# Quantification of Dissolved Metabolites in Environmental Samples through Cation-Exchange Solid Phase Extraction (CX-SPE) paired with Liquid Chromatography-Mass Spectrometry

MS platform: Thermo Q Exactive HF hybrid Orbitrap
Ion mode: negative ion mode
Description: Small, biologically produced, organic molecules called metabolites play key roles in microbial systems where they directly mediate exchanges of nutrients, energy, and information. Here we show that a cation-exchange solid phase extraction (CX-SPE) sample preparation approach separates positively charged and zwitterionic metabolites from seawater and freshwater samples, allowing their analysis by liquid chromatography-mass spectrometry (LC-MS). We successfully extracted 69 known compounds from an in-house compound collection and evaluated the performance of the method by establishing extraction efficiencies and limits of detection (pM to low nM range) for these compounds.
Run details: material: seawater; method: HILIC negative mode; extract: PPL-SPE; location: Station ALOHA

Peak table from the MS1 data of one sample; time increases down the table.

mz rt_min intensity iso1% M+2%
246.930 14.16 6.5e4 - -
149.054 14.16 3.7e4 - -
255.100 14.17 5.7e4 - -
126.030 14.17 5.1e4 - -
207.088 14.17 4.5e4 - -
135.019 14.17 4.3e4 - -
257.116 14.17 3.6e4 - -
61.996 14.21 2.6e5 - -
440.861 14.21 4.0e4 - -
212.019 14.22 4.5e4 - -
61.004 14.22 4.1e4 - -
136.942 14.26 6.1e4 - -
149.008 14.29 1.8e5 - -
114.019 14.29 1.0e5 - -
76.003 14.31 7.6e4 - -
61.027 14.32 3.9e4 - -
231.088 14.34 6.5e4 - -
189.041 14.34 6.4e4 - -
227.422 14.42 3.7e4 - -
203.056 14.45 1.0e5 - -
217.072 14.45 6.4e4 - -
215.056 14.47 5.4e4 - -
96.969 14.55 7.4e4 - -
136.942 14.55 4.6e4 - -
170.047 14.55 4.0e4 - -
110.071 14.55 3.7e4 - -
90.970 14.57 1.3e5 - -
202.073 14.57 1.3e5 - -
156.056 14.57 8.4e4 - -
198.954 14.57 6.8e4 - -
142.040 14.57 6.6e4 - -
155.036 14.57 5.5e4 - -
182.047 14.57 4.6e4 - -
190.062 14.57 3.7e4 - -
187.081 14.57 3.7e4 - -
117.020 14.58 7.2e4 - -
76.987 14.58 5.7e4 - -
192.077 14.58 4.2e4 - -
119.035 14.58 4.0e4 - -
218.105 14.58 3.7e4 - -
